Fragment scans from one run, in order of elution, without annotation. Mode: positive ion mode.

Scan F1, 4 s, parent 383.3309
strong (>30%): 365.4118
medium (5-30%): 247.2744 323.1142 157.1924 366.3559 325.2531 243.2756 108.9983 253.2579 301.1153 298.3146 163.1609 326.1865 255.1998

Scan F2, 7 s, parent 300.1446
strong (>30%): 283.2024 282.1053
medium (5-30%): 241.0133 200.0269 214.8621 213.0611 175.1659 179.1612 262.7390 201.0608 122.1643 242.1640
weak (<5%): 176.1275 259.0938

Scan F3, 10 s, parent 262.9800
strong (>30%): 132.1331 245.1791
medium (5-30%): 105.0699 165.0639
weak (<5%): 181.0326 235.0857 206.1677

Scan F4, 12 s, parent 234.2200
strong (>30%): 234.2217
medium (5-30%): 128.9535

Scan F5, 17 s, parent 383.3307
strong (>30%): 383.3322 365.2960
medium (5-30%): 366.2583 157.0992 325.3165 163.1276 285.2336 322.9417 271.2470 243.1660 145.1002 301.0180 259.2956 299.0878

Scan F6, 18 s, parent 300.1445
strong (>30%): 283.2209 282.2742
medium (5-30%): 262.8624 258.2852 264.0523 281.1180 244.1643 158.1373 241.1883 199.1017 166.9569 99.1157 215.0425 188.0120

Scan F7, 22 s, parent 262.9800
strong (>30%): 132.1324 245.2622
medium (5-30%): 105.0677 165.0157 128.9991 181.0493 123.1311 203.1076 190.9615 151.1766
weak (<5%): 175.0047 205.1762 177.9388 228.1302

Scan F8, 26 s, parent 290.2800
strong (>30%): 273.3136
medium (5-30%): 245.2805 234.0991 231.0645 230.1562 232.0622 220.1536 169.1187 186.0295 244.2284 129.0068 167.1355 203.0909 248.2367

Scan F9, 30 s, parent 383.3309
strong (>30%): 365.3000
medium (5-30%): 366.2792 163.1619 239.2645 325.2381 159.1042 323.0794 175.1802 301.0760 355.3894 338.7242 189.1713 341.1223 285.3552

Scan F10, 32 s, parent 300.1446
strong (>30%): 283.2397 282.2410 240.8418
medium (5-30%): 240.2006 242.0898 206.9137 258.3211 257.1774 198.2445 239.2665 135.8525 167.8132 214.9464 200.0343

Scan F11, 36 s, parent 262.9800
strong (>30%): 132.1106 245.1787
medium (5-30%): 105.0398 203.0236 181.0294 234.8850 205.1196 221.0208 246.2748 227.2515
weak (<5%): 163.1646 222.7728 191.1289 128.9853

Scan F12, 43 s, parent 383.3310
strong (>30%): 365.2397
medium (5-30%): 322.9052 157.1727 247.3010 253.1732 175.1371 301.0872 135.0934 163.1724 299.1820 211.2172 171.1132 366.2964 239.0773

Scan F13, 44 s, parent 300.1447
strong (>30%): 283.2575 282.2955 258.0420 265.1248
medium (5-30%): 242.0288 219.1283 199.0818 214.9058 230.8731 255.0910 244.1308 225.9278 228.8782 258.9705

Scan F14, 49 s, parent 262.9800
strong (>30%): 132.0583 245.2199
medium (5-30%): 104.9798 164.9575 205.1153 180.9616 203.2060 121.1360
weak (<5%): 220.9130 190.9267 109.0704 246.1679 179.2155 128.9138

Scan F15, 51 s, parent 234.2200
strong (>30%): 234.2218
medium (5-30%): 128.9536

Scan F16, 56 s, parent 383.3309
strong (>30%): 365.3117
medium (5-30%): 157.1901 366.1568 247.2805 323.1382 163.2079 325.2422 225.2837 351.3726 161.1312 301.1350 253.1867 271.3358 211.1554

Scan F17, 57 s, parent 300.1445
strong (>30%): 283.2294
medium (5-30%): 254.2025 197.1792 199.1839 256.2610 255.1136 240.2489
weak (<5%): 181.1151 272.9936 101.1061 225.1718 123.1065 71.0427 156.8953

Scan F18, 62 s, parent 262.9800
strong (>30%): 132.0571 245.2401
medium (5-30%): 105.0602 203.1225 165.0731 217.1784 185.1862 222.0288
weak (<5%): 205.0950 147.1651 179.1128 129.0192

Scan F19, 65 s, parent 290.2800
strong (>30%): 272.9917
medium (5-30%): 205.0904 129.0204 245.1721 227.1318 164.8993 206.0165 169.1104 246.9740 232.2897 149.1683 262.2936 249.0365 255.0403

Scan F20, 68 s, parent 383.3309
strong (>30%): 365.3138
medium (5-30%): 366.4033 301.0535 247.1989 285.2561 157.1599 309.2525 253.2388 175.2040 355.3276 243.0808 229.2415 323.0078 191.2103

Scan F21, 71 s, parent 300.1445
strong (>30%): 283.2202 282.1742
medium (5-30%): 244.1853 258.2122 259.1515 264.1347 223.1993 150.0738 214.8513 162.0876 254.2355 236.9520 176.0187 194.1176

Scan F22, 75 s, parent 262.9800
strong (>30%): 132.0846 245.1976
medium (5-30%): 105.0150 204.9954 128.9587 181.0263 246.1158 164.8622 203.0362 221.0154 219.0748
weak (<5%): 95.1258 227.2451

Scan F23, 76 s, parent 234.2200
strong (>30%): 234.2217
medium (5-30%): 128.9535

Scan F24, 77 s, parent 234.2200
strong (>30%): 217.1353 216.1008 174.1074 128.9993
medium (5-30%): 179.0879 206.1238 176.1064 188.0100 199.1760 192.8694 154.1018

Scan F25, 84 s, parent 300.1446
strong (>30%): 283.2728 282.2824
medium (5-30%): 201.1218 215.1329 241.1533 258.1877 244.1399 265.1262 108.0374 172.1608 197.1153 257.0610 199.2200 243.2176

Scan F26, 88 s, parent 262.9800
strong (>30%): 132.0890 245.1491
medium (5-30%): 105.0661 164.9821 205.1457 181.0143
weak (<5%): 128.9574 221.1850 149.1785 227.1031 182.8200

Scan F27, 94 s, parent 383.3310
strong (>30%): 365.4212
medium (5-30%): 323.1636 247.2657 163.1555 299.1944 366.4540 175.1758 257.2847 339.1695 341.2567 253.3154 211.0097 271.3021 298.1075

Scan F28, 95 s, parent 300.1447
strong (>30%): 283.2212 282.2554 300.1450 230.1440
medium (5-30%): 215.0677 263.1893 265.2954 284.7373 213.1051 272.1700 240.9579 228.1127 211.1694 246.2572

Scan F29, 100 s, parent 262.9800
strong (>30%): 132.1169 105.1042
medium (5-30%): 245.2644 204.1266 203.0405 165.1517 205.1783 181.0505
weak (<5%): 121.1349 137.0860 246.2153 163.1004 207.2418

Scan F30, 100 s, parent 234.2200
strong (>30%): 234.2218 128.9536

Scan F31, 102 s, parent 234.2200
strong (>30%): 129.0028 217.1601 176.1353
medium (5-30%): 113.0790 206.2390 119.1474 136.9976 190.9412

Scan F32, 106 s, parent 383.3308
strong (>30%): 365.2149
medium (5-30%): 247.2193 253.1389 366.2267 323.0390 156.9863 299.2766 347.2335 325.2578 243.2543 163.2100 197.0573 339.8807
weak (<5%): 309.1653

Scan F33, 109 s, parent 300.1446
strong (>30%): 282.1955 283.2487 240.9584 168.0287
medium (5-30%): 251.2191 240.2745 195.0862 214.2039 197.0997 256.1642 264.2995 217.9588 226.1761 232.1669

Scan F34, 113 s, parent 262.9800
strong (>30%): 132.0215 245.2552 105.0295
medium (5-30%): 164.9679 217.1134 221.7450 190.9443 246.0994 235.1646
weak (<5%): 181.0465 167.1037 179.1490

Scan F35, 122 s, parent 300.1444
strong (>30%): 283.1205 282.1320
medium (5-30%): 256.0340 240.9128 244.1356 254.2433 214.9987 256.8824 264.0924 214.0822 258.8292 233.2494 125.9360 217.1335

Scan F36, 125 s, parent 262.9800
strong (>30%): 132.0937 245.1812 105.0362
medium (5-30%): 180.9949 245.9023 165.0455
weak (<5%): 203.2475 147.1448 128.9468 239.8142

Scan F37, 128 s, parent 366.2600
strong (>30%): 349.4210 348.2840 307.2822 279.2518
medium (5-30%): 306.1945 280.9055 285.0959 226.2428 278.1837 268.3007 310.3451 248.1744 321.0629 271.9743

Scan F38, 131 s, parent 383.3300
strong (>30%): 284.8493 365.1540
weak (<5%): 175.1638 366.2665 162.9322

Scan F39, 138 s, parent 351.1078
strong (>30%): 333.2605 211.0985 210.1236 253.2112 332.3490
medium (5-30%): 331.3450 218.0152 305.3757 319.1839 171.1475 293.1103 162.9106 334.2222 323.2512

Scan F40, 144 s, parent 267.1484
strong (>30%): 221.1221 220.1154 239.1189 249.1839
medium (5-30%): 123.0797 244.7799 95.0867 174.9637 138.9659 92.0009

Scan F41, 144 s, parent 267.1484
strong (>30%): 117.0736 249.1794
medium (5-30%): 248.1019 221.1415 239.1876 235.1107 209.0197 220.1638 207.1255 231.1589 193.1000 169.1234 211.1264
weak (<5%): 225.1390

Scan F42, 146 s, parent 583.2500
strong (>30%): 583.2440 297.0793
medium (5-30%): 566.2383 296.0534 539.2529 565.2562 299.0977
weak (<5%): 295.0482 285.1144 524.2819 298.0435

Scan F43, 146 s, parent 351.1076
strong (>30%): 211.1000 210.1430 333.2738
medium (5-30%): 331.4048 192.2270 305.3403 164.1599 319.0218 304.2942 291.1140 253.2168 218.1954 193.1738 171.0757

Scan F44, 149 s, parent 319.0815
strong (>30%): 275.0075 305.0185 256.9978 302.1035
medium (5-30%): 259.1135 290.9217 238.2954 101.9897 167.9675

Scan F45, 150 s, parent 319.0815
strong (>30%): 301.0931 302.1623 287.1307 273.2466 259.1245 277.0741 283.1667
medium (5-30%): 305.1177 260.9195 136.9988 275.2574 150.9468 163.1687 159.1618

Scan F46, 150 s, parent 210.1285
strong (>30%): 192.0959 193.1021
medium (5-30%): 191.0896 150.0853 151.0915 149.0789
weak (<5%): 164.1232 148.1060

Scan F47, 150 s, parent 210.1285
strong (>30%): 192.0619 193.0513
medium (5-30%): 191.1611

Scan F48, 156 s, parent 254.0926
strong (>30%): 236.1213 237.2043 219.1296 172.0150 195.1739
medium (5-30%): 222.1151 226.2298 208.2022 234.8942 207.1197 168.0401 167.0833 104.1165 173.0736

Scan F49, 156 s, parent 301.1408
strong (>30%): 301.1442
medium (5-30%): 255.1130
weak (<5%): 283.1080 241.0974 128.9534 245.0793 272.1487 240.2308

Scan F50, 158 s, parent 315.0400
strong (>30%): 297.1410 287.2365 283.0483
medium (5-30%): 298.0968 255.1641 233.1611 284.0871
weak (<5%): 269.2575 123.1192

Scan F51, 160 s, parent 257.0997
strong (>30%): 159.0303 239.2332
medium (5-30%): 238.2285 117.0460 142.0807 240.1101 141.1367 227.0971 169.1798 221.1050 229.1169 210.2291 131.0879 183.1360

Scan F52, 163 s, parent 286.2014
strong (>30%): 227.1165 204.1609
medium (5-30%): 85.1034 105.0169
weak (<5%): 269.1718 226.0736 125.0842 205.1286

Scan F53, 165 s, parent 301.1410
strong (>30%): 301.1452
medium (5-30%): 255.1132
weak (<5%): 128.9536 283.1064 241.1440 245.0797 242.1482 136.9496 241.0965 272.1452 256.1166

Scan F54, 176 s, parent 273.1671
strong (>30%): 133.1197 198.2037 256.2462 213.1399 228.2495 205.0440 128.1366 189.1840
medium (5-30%): 231.0594 241.1805 139.0638 147.1673 214.1341 237.2280

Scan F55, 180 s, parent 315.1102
strong (>30%): 255.0872 283.0779 297.1013 256.1657
medium (5-30%): 153.1176 287.2107 298.1031 269.1404
weak (<5%): 212.1918 257.1131 243.2035 279.1678 296.2671 154.1454

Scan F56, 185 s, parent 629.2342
strong (>30%): 331.1052 343.1251
medium (5-30%): 332.0652
weak (<5%): 569.1859

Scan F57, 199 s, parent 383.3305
strong (>30%): 365.2468
medium (5-30%): 323.0893 157.1031 247.2299 351.2942 163.2073 243.2604 325.2392 285.1631 299.1252 355.3162 281.2812 271.1067 253.1537

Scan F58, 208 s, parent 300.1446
strong (>30%): 283.0996 282.2147
medium (5-30%): 213.2503 226.1110 268.2321 240.2199 178.1417 240.9790 254.2668 264.3118 257.9519 169.8837
weak (<5%): 242.2451 262.1477

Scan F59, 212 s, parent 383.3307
strong (>30%): 365.2820
medium (5-30%): 239.1394 247.2159 323.0068 163.1200 285.2659 245.2851 366.4027 205.1660 157.1332 149.1934 147.1417 271.2926 185.1983

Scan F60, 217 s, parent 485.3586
strong (>30%): 184.1391 467.1409 468.2753
medium (5-30%): 425.1400 385.2854 402.9574 302.1881 427.2617 325.2427 426.0928 401.0554 409.3587 450.3398 345.1417

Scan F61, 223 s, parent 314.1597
strong (>30%): 225.0701 297.0574
medium (5-30%): 296.2139
weak (<5%): 255.2065

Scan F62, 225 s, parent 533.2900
strong (>30%): 515.3542 501.3439
medium (5-30%): 475.3464 451.1016 516.4160 473.2265 497.5119 524.8743 469.2165 474.2183 447.8298 347.3006 491.2602 369.1485

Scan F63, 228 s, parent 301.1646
strong (>30%): 240.2316 255.1112 271.2281 240.9179 281.1342 288.2196 212.1981 216.1701 209.8647 260.2657 158.9275

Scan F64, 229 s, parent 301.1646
strong (>30%): 283.1696 240.9742 240.1890 209.2462
medium (5-30%): 245.2217 191.2263 217.0009 257.2039 258.8781 254.9997 244.1783 265.1797 227.2586 187.1587

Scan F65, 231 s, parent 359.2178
strong (>30%): 341.2484
medium (5-30%): 267.2101 277.0371 301.2083 275.0978 299.0620 210.9771 303.0814 327.0827 247.1312 342.1756 279.1076 295.2272 276.1490

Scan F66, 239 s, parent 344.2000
strong (>30%): 285.1771
medium (5-30%): 183.2237 85.1128 327.1967 326.3706
weak (<5%): 262.9414 286.2271

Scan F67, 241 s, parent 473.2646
strong (>30%): 455.3445 437.2209
medium (5-30%): 413.2997 417.2820 357.2520 454.3382 415.2401 199.0923 377.3052 409.3499 391.1184 419.4086 441.2911 289.2951

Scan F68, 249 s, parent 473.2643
strong (>30%): 455.3254 437.3269 415.1861 417.2643 357.0866
medium (5-30%): 391.0747 413.2038 387.9657 358.1289 361.3940 339.3866 385.3112 436.1954 428.1624

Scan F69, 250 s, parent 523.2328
strong (>30%): 504.4979 465.1852 376.1653 277.3254 284.8434 98.8801 305.3012 235.7907 162.9998

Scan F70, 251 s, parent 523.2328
strong (>30%): 465.0524 505.4526 504.5836 463.0985 487.3212
medium (5-30%): 440.8483 464.1434 514.4822 407.1036 405.0633 425.3108 436.2333 491.4887 479.2541

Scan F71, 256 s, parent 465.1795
strong (>30%): 433.1616 409.0909 387.1823
medium (5-30%): 447.3375
weak (<5%): 331.2032

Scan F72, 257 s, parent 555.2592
strong (>30%): 401.2106 301.1569 419.2189 537.5750 264.2690 245.0945 197.0569 495.1235 497.2059
medium (5-30%): 447.1663 423.0070 193.0911 157.9965 149.1306

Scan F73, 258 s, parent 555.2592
strong (>30%): 497.1749
medium (5-30%): 537.4018
weak (<5%): 546.8572 495.0616 538.2202 536.4066

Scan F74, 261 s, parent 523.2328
strong (>30%): 465.2378
medium (5-30%): 504.5320 505.4605 464.4544
weak (<5%): 462.9617 496.7027 256.2544 265.3020 441.2796

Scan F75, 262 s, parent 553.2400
strong (>30%): 465.1176 466.1004 495.1231
medium (5-30%): 535.2825 553.2352 493.0891
weak (<5%): 534.4775 410.1252

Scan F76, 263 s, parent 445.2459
strong (>30%): 427.3192 204.9393 409.3104 128.9537 362.9280
medium (5-30%): 399.3315 329.2474 385.3066 131.0877 360.9069 232.0690 297.1766 288.3600 163.9197

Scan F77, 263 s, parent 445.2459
strong (>30%): 427.3808 362.9803 409.2617
medium (5-30%): 429.1721 428.4514 385.1363 426.4146 391.3813 399.3310 381.2819 271.2310 357.2514 387.1571 333.2547

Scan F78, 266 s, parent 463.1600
strong (>30%): 407.1017
medium (5-30%): 463.1649 351.0394 275.0082

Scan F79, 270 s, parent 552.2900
strong (>30%): 465.1801 433.1537 387.1924
medium (5-30%): 331.1311 409.1206 377.0898 403.9555 111.9063
weak (<5%): 309.2146 314.2636 382.0364 279.9037 442.4119 243.2427

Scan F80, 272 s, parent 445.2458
strong (>30%): 427.3456
medium (5-30%): 409.4239 429.2085 363.1718 333.1905 428.1710 426.2867 381.3725 375.3972 217.2264 307.3658 297.1793 369.3202 436.8976

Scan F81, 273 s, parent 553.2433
strong (>30%): 496.1458 495.1628
medium (5-30%): 466.1627 467.2255
weak (<5%): 494.3575 536.4238 535.3621

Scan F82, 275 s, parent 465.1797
strong (>30%): 433.1133 387.1381 409.0895
medium (5-30%): 447.2894
weak (<5%): 331.0703

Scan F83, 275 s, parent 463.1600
strong (>30%): 407.1016 463.1644
medium (5-30%): 351.0392 275.0081

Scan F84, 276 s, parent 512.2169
strong (>30%): 184.0731
medium (5-30%): 485.8862 211.8922 257.2973 125.1052 133.0860 327.8214 182.8822 171.1136 273.9709 137.0400 95.8899 360.0981 164.9184

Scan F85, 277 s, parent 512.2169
strong (>30%): 495.2180
medium (5-30%): 494.4380
weak (<5%): 183.9138 493.4652 453.9784 427.1182

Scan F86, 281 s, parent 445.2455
strong (>30%): 427.3660
medium (5-30%): 428.7063 363.1628 415.1656 219.1392 399.3418 359.7365 386.9434 207.0109

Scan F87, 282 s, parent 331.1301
strong (>30%): 275.0572 175.0166 231.0508
medium (5-30%): 227.0923 83.1103 181.1171 313.2553

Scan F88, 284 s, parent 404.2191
strong (>30%): 164.9207 128.9528 349.0594 346.1777 385.3086 386.3101
medium (5-30%): 154.0355 289.8605 175.0914 341.3464 319.1154 202.2368 167.8782 206.1768

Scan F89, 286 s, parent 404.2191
strong (>30%): 386.3582 385.3725 346.2367 387.3534 323.0338
medium (5-30%): 369.1122 344.3745 319.0945 360.3667 333.3006 347.2404 316.2913 145.1454 349.2839

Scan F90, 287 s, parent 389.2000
strong (>30%): 333.1360
medium (5-30%): 332.1341 389.1992 277.0732
weak (<5%): 175.0149

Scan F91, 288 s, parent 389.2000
strong (>30%): 333.1458 332.1343
medium (5-30%): 371.3170
weak (<5%): 331.1493 329.2775 353.2101

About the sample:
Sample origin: Homo sapiens
MS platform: LTQ Velos ETD
Clinical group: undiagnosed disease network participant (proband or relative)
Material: blood plasma
Method: LC-MS/MS lipidomics positive mode
Study: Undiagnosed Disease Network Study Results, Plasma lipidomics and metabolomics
